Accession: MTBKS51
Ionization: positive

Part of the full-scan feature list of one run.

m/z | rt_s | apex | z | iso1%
560.495 | 888 | 6.2e1 | - | -
455.432 | 888 | 5.7e1 | - | -
632.586 | 888 | 4.3e1 | - | -
486.399 | 888 | 4.0e1 | - | -
570.451 | 889 | 1.1e2 | - | -
410.340 | 889 | 7.4e1 | - | -
512.397 | 889 | 6.8e1 | - | -
584.459 | 889 | 5.9e1 | - | -
426.396 | 889 | 5.6e1 | - | -
630.566 | 889 | 4.7e1 | - | -
489.414 | 889 | 3.4e1 | - | -
493.445 | 889 | 7.0e1 | - | -
408.354 | 890 | 5.5e1 | - | -
396.338 | 890 | 5.1e1 | - | -
245.876 | 890 | 4.0e1 | - | -
401.283 | 890 | 3.9e1 | - | -
553.536 | 890 | 3.8e1 | - | -
396.334 | 890 | 5.9e1 | - | -
634.601 | 890 | 5.5e1 | - | -
422.367 | 890 | 5.3e1 | - | -
582.576 | 890 | 5.2e1 | - | -
500.410 | 890 | 3.7e1 | - | -
575.504 | 890 | 3.6e1 | - | -
510.472 | 891 | 9.3e1 | - | -
495.461 | 891 | 6.9e1 | - | -
544.471 | 891 | 6.7e1 | - | -
549.501 | 891 | 5.0e1 | - | -
483.457 | 891 | 4.9e1 | - | -
523.492 | 891 | 4.8e1 | - | -
514.423 | 891 | 4.7e1 | - | -
593.564 | 891 | 3.6e1 | - | -
283.279 | 891 | 1.1e2 | - | -
546.483 | 891 | 8.1e1 | - | -
174.964 | 891 | 3.7e1 | - | -
441.372 | 892 | 6.1e1 | - | -
505.447 | 892 | 5.9e1 | - | -
533.472 | 892 | 5.7e1 | - | -
620.590 | 892 | 5.5e1 | - | -
565.529 | 892 | 4.6e1 | - | -
451.395 | 892 | 4.5e1 | - | -
449.368 | 892 | 3.2e1 | - | -
467.427 | 892 | 8.2e1 | - | -
503.425 | 892 | 4.5e1 | - | -
526.526 | 892 | 4.1e1 | - | -
165.989 | 892 | 3.4e1 | - | -
519.455 | 893 | 6.7e1 | - | -
477.410 | 893 | 6.2e1 | - | -
445.313 | 893 | 4.3e1 | - | -
460.374 | 893 | 4.0e1 | - | -
427.390 | 893 | 3.7e1 | - | -
486.394 | 893 | 3.2e1 | - | -
580.557 | 893 | 8.4e1 | 1 | 49
495.454 | 893 | 8.0e1 | - | -
576.524 | 893 | 7.2e1 | - | -
428.416 | 893 | 5.1e1 | - | -
603.543 | 893 | 4.3e1 | - | -
605.566 | 893 | 3.8e1 | - | -
149.025 | 893 | 3.8e1 | - | -
580.565 | 894 | 7.8e1 | - | -
571.450 | 894 | 5.3e1 | - | -
568.563 | 894 | 5.0e1 | 1 | 47
561.493 | 894 | 4.3e1 | - | -
443.333 | 894 | 4.1e1 | - | -
559.480 | 894 | 3.5e1 | - | -
702.510 | 894 | 6.4e1 | 1 | 51
547.489 | 894 | 4.5e1 | - | -
500.407 | 894 | 4.3e1 | - | -
434.360 | 894 | 3.8e1 | - | -
241.881 | 894 | 3.6e1 | - | -
149.954 | 894 | 3.3e1 | - | -
663.447 | 894 | 3.3e1 | - | -
510.487 | 895 | 1.0e2 | - | -
502.424 | 895 | 8.2e1 | - | -
493.444 | 895 | 7.6e1 | - | -
498.391 | 895 | 7.5e1 | - | -
604.552 | 895 | 7.3e1 | - | -
396.332 | 895 | 6.3e1 | - | -
636.625 | 895 | 6.1e1 | - | -
514.436 | 895 | 6.0e1 | - | -
401.278 | 895 | 4.4e1 | - | -
624.611 | 895 | 4.0e1 | - | -
411.356 | 895 | 3.6e1 | - | -
410.345 | 896 | 1.1e2 | - | -
562.512 | 896 | 1.0e2 | - | -
549.509 | 896 | 5.5e1 | - | -
453.413 | 896 | 5.5e1 | - | -
531.459 | 896 | 5.4e1 | - | -
634.611 | 896 | 5.3e1 | - | -
563.508 | 896 | 4.7e1 | - | -
577.529 | 896 | 4.6e1 | - | -
425.378 | 896 | 4.5e1 | - | -
421.343 | 896 | 4.2e1 | - | -
790.561 | 896 | 3.9e1 | - | -
589.525 | 896 | 3.4e1 | - | -
476.409 | 896 | 8.6e1 | - | -
632.584 | 896 | 6.5e1 | - | -
529.422 | 896 | 6.3e1 | - | -
545.469 | 896 | 4.7e1 | - | -
564.535 | 897 | 9.5e1 | - | -
469.433 | 897 | 7.3e1 | - | -
465.404 | 897 | 7.2e1 | - | -
502.430 | 897 | 7.0e1 | - | -
462.393 | 897 | 6.7e1 | - | -
439.391 | 897 | 5.2e1 | - | -
575.515 | 897 | 5.2e1 | - | -
380.319 | 897 | 5.0e1 | - | -
650.638 | 897 | 4.6e1 | - | -
474.396 | 897 | 4.6e1 | - | -
672.514 | 897 | 4.3e1 | - | -
149.022 | 897 | 4.0e1 | - | -
409.345 | 897 | 3.7e1 | - | -
433.341 | 897 | 3.2e1 | - | -
525.503 | 897 | 4.7e1 | - | -
605.560 | 897 | 4.3e1 | - | -
603.538 | 897 | 3.6e1 | - | -
639.259 | 897 | 3.3e1 | - | -
512.407 | 898 | 8.0e1 | - | -
630.573 | 898 | 5.4e1 | - | -
610.608 | 898 | 5.2e1 | - | -
449.377 | 898 | 4.6e1 | - | -
394.335 | 898 | 4.3e1 | - | -
585.466 | 898 | 4.0e1 | - | -
141.983 | 898 | 1.0e2 | - | -
493.452 | 898 | 7.9e1 | - | -
535.482 | 898 | 6.2e1 | - | -
636.615 | 898 | 5.4e1 | - | -
586.519 | 898 | 4.7e1 | - | -
648.621 | 898 | 4.4e1 | - | -
486.388 | 898 | 3.7e1 | - | -
156.993 | 898 | 3.5e1 | - | -
686.505 | 898 | 3.4e1 | - | -
464.412 | 899 | 1.1e2 | - | -
579.551 | 899 | 6.1e1 | - | -
245.880 | 899 | 5.2e1 | - | -
459.340 | 899 | 4.3e1 | - | -
338.329 | 899 | 3.5e1 | - | -
504.443 | 899 | 1.4e2 | - | -
424.368 | 899 | 9.1e1 | - | -
582.561 | 899 | 6.8e1 | - | -
462.399 | 899 | 6.5e1 | - | -
622.605 | 899 | 6.3e1 | - | -
422.365 | 899 | 5.9e1 | - | -
142.990 | 899 | 4.8e1 | - | -
790.573 | 899 | 4.1e1 | - | -
412.382 | 899 | 3.9e1 | - | -
453.776 | 899 | 3.8e1 | - | -
629.560 | 899 | 3.6e1 | - | -
440.413 | 900 | 8.5e1 | - | -
516.442 | 900 | 8.4e1 | - | -
568.561 | 900 | 6.0e1 | - | -
581.568 | 900 | 4.4e1 | - | -
500.406 | 900 | 4.2e1 | - | -
513.397 | 900 | 3.8e1 | - | -
834.605 | 900 | 3.4e1 | - | -
747.548 | 900 | 3.2e1 | - | -
658.500 | 900 | 9.5e1 | - | -
440.347 | 900 | 9.5e1 | - | -
580.552 | 900 | 9.4e1 | - | -
614.466 | 900 | 8.3e1 | - | -
467.430 | 900 | 7.2e1 | - | -
567.546 | 900 | 5.2e1 | - | -
660.624 | 900 | 4.6e1 | - | -
559.492 | 900 | 4.5e1 | - | -
589.535 | 900 | 4.0e1 | - | -
427.383 | 900 | 3.9e1 | - | -
256.914 | 900 | 3.7e1 | - | -
494.799 | 900 | 3.3e1 | - | -
542.430 | 901 | 9.8e1 | - | -
493.445 | 901 | 8.8e1 | - | -
465.411 | 901 | 7.7e1 | - | -
554.541 | 901 | 7.1e1 | - | -
396.328 | 901 | 6.4e1 | - | -
624.626 | 901 | 6.0e1 | - | -
401.281 | 901 | 5.2e1 | - | -
437.374 | 901 | 4.1e1 | - | -
530.452 | 901 | 9.7e1 | - | -
437.384 | 901 | 4.1e1 | - | -
425.365 | 901 | 4.1e1 | - | -
414.400 | 901 | 3.7e1 | - | -
156.990 | 901 | 3.6e1 | - | -
578.541 | 902 | 1.0e2 | - | -
634.602 | 902 | 6.6e1 | - | -
488.409 | 902 | 6.5e1 | - | -
451.393 | 902 | 5.3e1 | - | -
489.410 | 902 | 5.1e1 | - | -
461.376 | 902 | 3.5e1 | - | -
760.561 | 902 | 3.5e1 | - | -
454.427 | 902 | 1.3e2 | - | -
562.515 | 902 | 1.1e2 | - | -
622.613 | 902 | 7.4e1 | - | -
636.626 | 902 | 6.4e1 | - | -
632.585 | 902 | 6.2e1 | - | -
607.576 | 902 | 4.8e1 | - | -
453.782 | 902 | 3.9e1 | - | -
415.294 | 902 | 3.7e1 | - | -
514.518 | 902 | 3.4e1 | - | -
302.892 | 902 | 3.2e1 | - | -
604.555 | 903 | 7.7e1 | - | -
498.383 | 903 | 6.4e1 | - | -
394.338 | 903 | 4.9e1 | - | -
